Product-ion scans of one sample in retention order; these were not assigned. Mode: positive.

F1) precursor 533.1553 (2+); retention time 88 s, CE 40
{"mzs": [85.0289, 91.0395, 97.0288, 127.0390, 145.0496, 158.9964, 163.0601, 170.9966, 176.9693, 182.0338, 186.9690, 188.9693, 191.0389, 200.0443, 200.9700, 218.9801, 219.0179, 236.9903, 261.0275, 272.0663, 277.0011, 279.0014, 279.0378, 280.0024, 281.0731, 281.5769, 309.0121, 337.0211, 339.0222, 362.0972, 362.5993, 371.0837, 397.0425, 399.0426, 400.0436, 561.0953], "intensities": [731, 113, 242, 616, 503, 149, 227, 74, 131, 152, 96, 178, 391, 267, 75, 137, 93, 176, 132, 165, 140, 683, 85, 97, 550, 77, 154, 86, 267, 1000, 194, 105, 86, 267, 72, 109]}

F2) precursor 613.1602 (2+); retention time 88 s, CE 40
{"mzs": [85.0289, 85.0402, 97.0284, 127.0390, 130.0496, 131.0447, 131.9935, 145.0495, 163.0607, 177.0328, 179.0482, 181.0610, 185.0380, 186.9699, 191.0390, 199.0721, 209.0056, 211.0214, 217.2049, 231.0434, 235.0195, 265.0293, 272.0667, 277.0010, 279.0027, 288.0657, 300.9654, 322.0542, 355.0736, 362.1002, 409.0823, 443.1236, 484.1167, 538.1267, 595.1493, 613.1587], "intensities": [173, 87, 86, 164, 247, 246, 86, 135, 138, 386, 94, 98, 320, 63, 120, 112, 73, 103, 393, 1000, 279, 81, 155, 140, 62, 139, 110, 61, 863, 111, 139, 179, 526, 185, 118, 377]}

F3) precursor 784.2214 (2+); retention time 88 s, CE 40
{"mzs": [118.0857, 120.7302, 124.9996, 127.0387, 145.0495, 163.0597, 184.0733, 186.9691, 265.3511, 275.5480, 277.0009, 279.0004, 300.9552, 325.1117, 337.0203, 397.0406, 559.0888, 604.2631, 710.2302, 710.3475, 711.0004], "intensities": [283, 90, 250, 643, 690, 511, 1000, 184, 112, 95, 289, 134, 491, 506, 211, 226, 99, 116, 136, 156, 127]}

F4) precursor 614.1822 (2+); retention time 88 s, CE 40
{"mzs": [85.0290, 97.0287, 127.0390, 145.0495, 146.0232, 155.0278, 158.9967, 163.0602, 170.9968, 182.0336, 182.9963, 191.0392, 200.0441, 201.0062, 219.0176, 231.0432, 232.0453, 235.0199, 261.0280, 272.0653, 272.5669, 279.0006, 279.0364, 281.0699, 300.9456, 300.9907, 321.0488, 339.0217, 355.0739, 356.0742, 362.0967, 362.5987, 399.0424, 443.1228, 443.6231, 710.6526], "intensities": [469, 144, 290, 256, 75, 92, 119, 196, 130, 251, 72, 491, 251, 67, 88, 149, 73, 76, 93, 811, 133, 160, 85, 167, 260, 157, 125, 82, 99, 103, 530, 129, 91, 1000, 179, 101]}

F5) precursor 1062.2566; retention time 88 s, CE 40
{"mzs": [98.0376, 147.0779, 214.0522, 214.0785, 275.9915, 300.9534, 300.9923, 396.0352, 664.3820, 867.4106], "intensities": [97, 100, 681, 1000, 228, 419, 166, 260, 107, 120]}

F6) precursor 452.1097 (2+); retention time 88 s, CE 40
{"mzs": [69.0342, 73.0290, 85.0289, 91.0394, 97.0288, 99.0445, 109.0284, 127.0391, 128.0425, 145.0495, 163.0600, 176.9695, 186.9693, 188.9694, 200.0254, 200.9690, 218.9797, 236.9905, 277.0010, 278.0031, 279.0011, 280.0032, 280.9997, 281.0516, 281.5526, 282.0497, 290.0567, 291.0003, 309.0117, 337.0203, 339.0225, 340.0221, 397.0404, 399.0428, 400.0423, 459.0624], "intensities": [319, 90, 1000, 146, 298, 79, 56, 845, 71, 651, 100, 191, 88, 250, 80, 107, 175, 235, 145, 62, 753, 133, 110, 642, 148, 107, 118, 61, 224, 68, 337, 74, 62, 363, 102, 58]}

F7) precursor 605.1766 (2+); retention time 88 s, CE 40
{"mzs": [85.0289, 97.0291, 127.0391, 140.0228, 146.0230, 158.9967, 161.0281, 170.9961, 182.0337, 182.9967, 191.0388, 200.0441, 201.0066, 216.1606, 216.1869, 219.0175, 261.0288, 263.0600, 272.0655, 272.5674, 353.0916, 353.5941], "intensities": [53, 49, 54, 33, 50, 44, 32, 51, 208, 32, 275, 89, 50, 33, 72, 62, 53, 100, 282, 45, 1000, 169]}

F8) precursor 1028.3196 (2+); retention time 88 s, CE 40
{"mzs": [215.2832, 300.9626, 524.1487, 598.6974, 1626.2220], "intensities": [1000, 289, 200, 96, 93]}

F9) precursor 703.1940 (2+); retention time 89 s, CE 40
{"mzs": [105.7650, 105.9063, 123.6432, 124.1594, 127.0388, 139.5854, 145.0493, 150.3046, 163.0597, 174.9697, 184.2556, 203.7379, 221.5007, 221.5221, 221.5440, 234.9901, 237.1492, 248.2763, 277.0009, 285.9069, 300.9730, 311.9901, 337.0194, 347.7019, 370.0815, 397.0435, 417.5131, 686.7596, 709.1331, 709.3409, 875.9744], "intensities": [238, 244, 254, 271, 617, 255, 575, 241, 289, 353, 284, 262, 336, 564, 271, 261, 298, 307, 557, 281, 1000, 328, 768, 321, 461, 352, 283, 317, 252, 311, 331]}

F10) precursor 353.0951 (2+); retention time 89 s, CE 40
{"mzs": [57.0342, 61.0291, 69.0341, 73.0290, 85.0289, 91.0392, 97.0288, 98.9757, 127.0391, 131.0177, 140.0230, 143.0183, 145.0493, 146.0231, 158.9964, 161.0288, 170.0334, 170.9969, 173.0290, 182.0338, 182.9967, 191.0389, 200.0443, 201.0073, 219.0177, 236.1494, 245.0510, 261.0288, 263.0604, 263.5609, 264.0776, 272.0653, 272.5673, 273.0836, 300.9708, 353.0916], "intensities": [104, 53, 81, 137, 207, 52, 139, 78, 132, 50, 72, 68, 60, 81, 96, 74, 58, 136, 62, 347, 85, 357, 113, 133, 143, 69, 78, 106, 254, 55, 60, 916, 174, 62, 91, 1000]}

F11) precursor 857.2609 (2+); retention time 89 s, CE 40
{"mzs": [119.0180, 164.0370, 179.2475, 182.0354, 263.0594, 269.3948, 300.9558, 353.0923, 353.5952, 459.2961, 605.1746, 709.5603, 709.6859, 751.9686, 1071.8114], "intensities": [124, 130, 129, 163, 171, 138, 1000, 730, 235, 163, 365, 140, 284, 139, 145]}

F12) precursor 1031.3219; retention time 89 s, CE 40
{"mzs": [300.9441, 300.9886, 365.1042, 527.1555, 710.7689, 927.8201], "intensities": [1000, 596, 566, 690, 418, 313]}

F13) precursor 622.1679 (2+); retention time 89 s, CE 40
{"mzs": [91.0392, 97.0288, 109.0287, 118.0865, 127.0391, 145.0497, 163.0602, 276.9995, 289.0912, 300.9437, 300.9868, 325.1127, 709.8787], "intensities": [96, 195, 32, 1000, 420, 523, 534, 39, 47, 106, 79, 273, 51]}

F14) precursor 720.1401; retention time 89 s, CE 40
{"mzs": [164.0749, 173.9613, 174.9693, 186.9692, 209.9613, 215.8737, 215.8995, 234.9914, 275.9936, 277.0003, 300.9716, 353.1119, 396.0341], "intensities": [190, 228, 208, 287, 187, 554, 1000, 180, 311, 211, 400, 151, 364]}

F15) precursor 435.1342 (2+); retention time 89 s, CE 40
{"mzs": [61.0292, 69.0342, 73.0291, 85.0289, 91.0394, 97.0288, 127.0392, 143.0187, 145.0497, 153.0402, 155.0190, 167.0189, 173.0295, 174.0451, 183.0501, 185.0295, 191.0702, 203.0401, 214.1853, 214.2247, 227.0409, 245.0507, 246.0522, 255.0716, 257.0511, 264.0765, 264.5779, 265.0776, 273.0828, 273.5830, 305.0719, 353.5940, 354.1080, 354.6086, 365.0933, 425.1194], "intensities": [83, 132, 114, 503, 80, 204, 364, 83, 206, 69, 262, 60, 93, 139, 195, 135, 156, 68, 65, 60, 50, 532, 103, 102, 53, 1000, 254, 94, 260, 83, 200, 70, 156, 80, 71, 58]}

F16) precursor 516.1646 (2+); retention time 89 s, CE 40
{"mzs": [73.0289, 85.0289, 91.0395, 97.0288, 127.0391, 143.0188, 145.0497, 153.0390, 155.0189, 163.0590, 167.0188, 173.0294, 174.0449, 183.0503, 185.0294, 203.0405, 216.1090, 245.0506, 246.0528, 255.0704, 257.0512, 264.0766, 264.5781, 273.0828, 275.0612, 305.0713, 345.1029, 345.6041, 354.1079, 354.6090, 365.0917, 407.1029, 434.6177, 435.1345, 435.6362, 527.1471], "intensities": [127, 681, 160, 312, 581, 103, 379, 107, 331, 88, 90, 129, 176, 210, 190, 99, 125, 1000, 122, 91, 122, 825, 172, 109, 98, 420, 376, 111, 885, 258, 137, 130, 122, 365, 152, 140]}

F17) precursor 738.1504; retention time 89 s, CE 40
{"mzs": [186.9689, 209.9566, 275.9908, 277.0010, 300.9694, 396.0350, 456.0568], "intensities": [592, 459, 1000, 807, 927, 606, 755]}

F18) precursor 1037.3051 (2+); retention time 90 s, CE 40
{"mzs": [145.3047, 215.6049, 300.9716, 369.2460, 536.8275, 1110.8336], "intensities": [110, 1000, 313, 142, 128, 104]}

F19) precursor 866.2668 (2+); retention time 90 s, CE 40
{"mzs": [145.0490, 173.6337, 196.0058, 279.0031, 300.9717, 345.9166, 524.1445, 600.7664, 601.4975, 709.7103, 709.8406], "intensities": [225, 92, 109, 141, 1000, 116, 179, 110, 120, 138, 300]}

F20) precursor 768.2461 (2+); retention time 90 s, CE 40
{"mzs": [107.5727, 108.5642, 123.9370, 127.0392, 145.0494, 154.6387, 174.6304, 183.0507, 185.0262, 245.0511, 300.9727, 305.0741, 354.1072, 383.3412, 425.9693, 435.1288, 435.6367, 545.9481, 710.0174, 945.1999, 966.9110, 1210.6888], "intensities": [140, 164, 146, 349, 225, 146, 141, 185, 135, 555, 1000, 219, 473, 159, 146, 376, 231, 153, 298, 176, 192, 170]}

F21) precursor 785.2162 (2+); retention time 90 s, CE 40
{"mzs": [108.0970, 110.5288, 112.4430, 120.1412, 120.4068, 124.9998, 127.0390, 141.1684, 145.0495, 163.0605, 184.0733, 220.0871, 279.0019, 280.0532, 300.9411, 300.9903, 325.1124, 339.0205, 365.7267, 399.0440, 693.8638, 709.8182, 710.0153, 1294.1356], "intensities": [84, 81, 90, 77, 87, 146, 237, 79, 259, 209, 1000, 172, 264, 88, 268, 175, 115, 125, 88, 99, 101, 116, 120, 90]}

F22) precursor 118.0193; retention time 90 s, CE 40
{"mzs": [58.0659, 59.0736, 83.9738, 109.9395], "intensities": [732, 1000, 234, 260]}

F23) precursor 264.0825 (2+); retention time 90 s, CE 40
{"mzs": [73.0291, 81.0454, 85.0289, 97.0288, 118.0864, 119.0900, 122.0714, 127.0393, 144.0477, 146.0925, 147.0967, 155.0189, 174.0450, 183.0504, 184.0735, 185.0293, 214.4443, 245.0506], "intensities": [38, 51, 76, 51, 352, 284, 1000, 52, 269, 95, 83, 64, 60, 72, 59, 37, 72, 116]}

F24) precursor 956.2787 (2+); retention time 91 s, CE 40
{"mzs": [204.7990, 300.9451, 300.9879, 709.8443, 829.7494, 1380.9310], "intensities": [250, 1000, 610, 458, 252, 263]}

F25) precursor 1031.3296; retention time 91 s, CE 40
{"mzs": [214.9393, 214.9658, 300.9501, 300.9827, 361.0453, 365.1071, 437.1068, 503.8476, 527.1584, 577.7703, 678.3955, 765.8269, 888.5304], "intensities": [527, 1000, 272, 157, 130, 262, 130, 133, 301, 139, 166, 148, 145]}

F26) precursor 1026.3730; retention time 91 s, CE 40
{"mzs": [177.8010, 300.9417, 300.9835, 339.7825, 403.4729, 447.8416, 709.8281], "intensities": [310, 1000, 878, 295, 290, 292, 719]}

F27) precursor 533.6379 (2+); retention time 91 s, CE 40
{"mzs": [85.0289, 91.0395, 97.0288, 127.0391, 145.0495, 146.0230, 158.9966, 163.0601, 170.9965, 176.9694, 182.0335, 188.9694, 191.0388, 200.0443, 200.9693, 201.0068, 218.9803, 219.0172, 236.9903, 261.0283, 272.0659, 279.0014, 279.0378, 280.0013, 280.9978, 281.0726, 281.5743, 309.0111, 339.0222, 362.0972, 362.5992, 363.1017, 371.0841, 399.0421, 400.0424, 561.0965], "intensities": [713, 114, 263, 620, 495, 69, 136, 244, 85, 146, 152, 163, 427, 258, 85, 76, 110, 111, 169, 137, 172, 642, 85, 155, 128, 590, 141, 156, 258, 1000, 274, 75, 87, 297, 113, 111]}

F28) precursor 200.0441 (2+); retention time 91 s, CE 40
{"mzs": [55.9351, 57.0343, 69.0340, 73.0291, 84.0450, 85.0289, 96.0524, 97.0288, 98.9757, 110.0128, 110.9756, 116.9858, 119.0178, 122.0963, 124.0479, 127.0391, 128.9857, 136.1119, 140.0236, 140.0464, 141.0501, 146.0231, 152.0231, 155.0284, 156.0737, 158.9965, 161.0284, 164.1070, 170.9965, 182.0334, 182.1173, 183.1129, 189.0070, 191.0392, 219.0181, 300.9475], "intensities": [142, 200, 169, 279, 160, 413, 170, 225, 563, 214, 328, 153, 174, 283, 175, 152, 183, 197, 158, 279, 1000, 304, 168, 151, 342, 271, 197, 817, 435, 157, 290, 157, 293, 209, 202, 203]}

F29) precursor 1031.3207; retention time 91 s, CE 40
{"mzs": [86.0287, 103.1280, 107.0476, 177.9618, 214.9105, 214.9352, 300.9769, 365.1043, 527.1549, 564.8016], "intensities": [84, 90, 83, 86, 1000, 102, 205, 186, 300, 105]}

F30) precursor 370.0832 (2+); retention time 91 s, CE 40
{"mzs": [55.0187, 57.0342, 61.0292, 69.0341, 73.0291, 85.0289, 91.0394, 97.0288, 99.0447, 127.0390, 132.9585, 145.0496, 173.9729, 174.9688, 176.9699, 186.9686, 188.9699, 198.9688, 210.9689, 216.9793, 234.9902, 236.9908, 276.0034, 277.0005, 279.0010, 280.0516, 289.0012, 295.0104, 300.9593, 307.0118, 337.0208, 339.0227, 396.0468, 397.0429, 398.0457, 399.0422], "intensities": [69, 98, 96, 285, 71, 1000, 96, 288, 87, 673, 75, 543, 68, 246, 62, 265, 78, 238, 93, 124, 233, 69, 116, 565, 232, 99, 67, 123, 147, 175, 171, 61, 81, 333, 54, 130]}

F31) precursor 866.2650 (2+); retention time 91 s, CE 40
{"mzs": [215.1172, 215.1436, 276.8134, 300.9533, 405.0172], "intensities": [1000, 394, 123, 359, 115]}

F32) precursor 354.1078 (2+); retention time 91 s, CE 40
{"mzs": [57.0342, 61.0293, 69.0341, 73.0290, 85.0289, 91.0394, 97.0288, 127.0391, 143.0189, 145.0496, 155.0183, 161.0281, 167.0184, 170.9967, 173.0290, 182.0332, 182.5348, 183.0504, 185.0292, 191.0390, 191.5411, 192.0565, 203.0397, 245.0508, 246.0520, 263.0611, 263.5614, 264.0774, 272.0649, 272.5669, 273.0832, 273.5842, 300.9541, 305.0733, 365.0931, 425.1134], "intensities": [208, 146, 374, 277, 1000, 147, 394, 620, 360, 445, 272, 152, 152, 130, 201, 208, 191, 329, 282, 305, 185, 251, 211, 839, 149, 280, 245, 430, 280, 746, 567, 227, 207, 204, 305, 144]}

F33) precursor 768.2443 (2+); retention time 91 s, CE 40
{"mzs": [127.0391, 145.0498, 155.0198, 221.5012, 221.5220, 245.0513, 264.0762, 300.9151, 300.9755, 305.0736, 354.1086, 354.6086, 366.4311, 434.6196, 435.1348, 1453.6057], "intensities": [557, 384, 320, 490, 569, 814, 334, 403, 1000, 404, 749, 416, 277, 329, 852, 284]}

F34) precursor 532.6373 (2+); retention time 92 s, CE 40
{"mzs": [85.0289, 91.0394, 97.0288, 127.0391, 145.0495, 163.0602, 174.9688, 176.9693, 182.0337, 186.9688, 188.9696, 191.0389, 198.9687, 200.0443, 210.9687, 216.9797, 218.9803, 234.9907, 236.9907, 261.0283, 272.0661, 277.0007, 279.0012, 280.0518, 281.0732, 307.0110, 309.0118, 337.0215, 339.0226, 361.0783, 362.0971, 370.0834, 371.0839, 397.0427, 399.0416, 559.0964], "intensities": [994, 153, 335, 837, 629, 325, 220, 101, 142, 347, 127, 279, 197, 238, 90, 188, 123, 164, 193, 111, 123, 736, 614, 159, 477, 159, 128, 345, 205, 91, 1000, 105, 91, 370, 242, 88]}

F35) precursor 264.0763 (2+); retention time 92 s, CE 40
{"mzs": [57.0342, 69.0341, 73.0290, 81.0453, 85.0289, 97.0288, 118.0864, 119.0899, 122.0713, 127.0391, 143.0188, 144.0477, 145.0497, 146.0924, 147.0965, 153.0395, 155.0187, 173.0294, 174.0450, 183.0502, 184.0735, 185.0296, 245.0506, 305.0722], "intensities": [33, 48, 54, 55, 105, 70, 227, 196, 1000, 74, 41, 260, 35, 80, 68, 38, 80, 38, 84, 124, 32, 53, 159, 35]}

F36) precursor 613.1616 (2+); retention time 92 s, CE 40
{"mzs": [85.0288, 91.0398, 97.0289, 127.0392, 130.0491, 131.0446, 145.0496, 163.0602, 177.0334, 185.0384, 186.9690, 191.0386, 201.0076, 214.1608, 214.1867, 231.0436, 235.0210, 261.0284, 272.0653, 274.9014, 277.0008, 279.5521, 300.9761, 301.5163, 307.0112, 311.9480, 337.0209, 355.0738, 360.5784, 361.0792, 362.0962, 397.0419, 443.1234, 484.1151, 595.1446, 613.1566], "intensities": [642, 140, 281, 626, 176, 165, 352, 304, 435, 200, 220, 476, 118, 481, 1000, 773, 191, 118, 620, 105, 514, 142, 346, 114, 118, 114, 185, 487, 223, 204, 342, 298, 847, 344, 127, 288]}

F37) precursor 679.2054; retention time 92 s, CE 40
{"mzs": [88.8662, 167.0873, 261.8173, 263.8636, 265.7441, 300.9500, 347.0945, 493.1533, 605.2627, 679.2014], "intensities": [64, 74, 65, 62, 75, 273, 104, 84, 87, 1000]}

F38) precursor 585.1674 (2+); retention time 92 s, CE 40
{"mzs": [85.0290, 97.0288, 98.9755, 127.0392, 145.0495, 158.9967, 164.0230, 170.0339, 170.9972, 182.0335, 191.0386, 201.0081, 214.5671, 214.5930, 219.0171, 227.0499, 236.0445, 237.0289, 242.0547, 252.0576, 252.5589, 254.0547, 261.0277, 263.0605, 272.0656, 279.0380, 300.9668, 317.0699, 333.0835, 333.5854, 495.1350, 504.1416, 504.6419, 527.1574, 585.1693, 665.1548], "intensities": [68, 65, 47, 59, 32, 54, 40, 31, 41, 109, 73, 53, 146, 44, 101, 35, 201, 33, 143, 155, 36, 56, 40, 66, 64, 55, 54, 44, 1000, 152, 60, 291, 85, 40, 305, 56]}

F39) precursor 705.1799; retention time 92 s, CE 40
{"mzs": [85.0289, 147.8779, 178.9795, 219.1384, 219.1647, 363.0680, 381.0770, 543.1329, 705.1855], "intensities": [54, 42, 53, 97, 167, 151, 102, 112, 1000]}

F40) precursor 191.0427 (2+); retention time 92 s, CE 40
{"mzs": [57.0343, 62.0608, 73.0291, 84.0449, 85.0291, 88.0221, 97.0288, 98.9758, 101.0076, 110.0128, 110.9757, 114.9845, 116.9860, 119.0179, 128.0707, 128.9859, 130.0501, 130.9792, 131.0177, 137.0180, 144.9586, 145.0650, 145.9665, 146.0230, 148.0757, 152.0231, 158.9743, 158.9974, 161.0283, 170.9962, 173.0919, 174.0762, 177.9566, 189.0071, 201.0073, 219.0183], "intensities": [195, 638, 249, 445, 222, 136, 159, 490, 118, 230, 196, 152, 128, 316, 357, 149, 176, 289, 145, 125, 156, 147, 173, 346, 1000, 135, 134, 231, 169, 190, 120, 482, 200, 132, 127, 183]}

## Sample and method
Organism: Triticum aestivum
Mass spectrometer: Thermo Q Exactive HF-X Orbitrap
Extract: 80% methanol
Material: grain
Strain: Zhengmai 7698
Method: positive polarity, C18
Sample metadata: chromatography: Reversed phase; Thermo Hypersil GOLD C18 (100 x 2.1mm, 1.9um); sample source: wheat grains
Study: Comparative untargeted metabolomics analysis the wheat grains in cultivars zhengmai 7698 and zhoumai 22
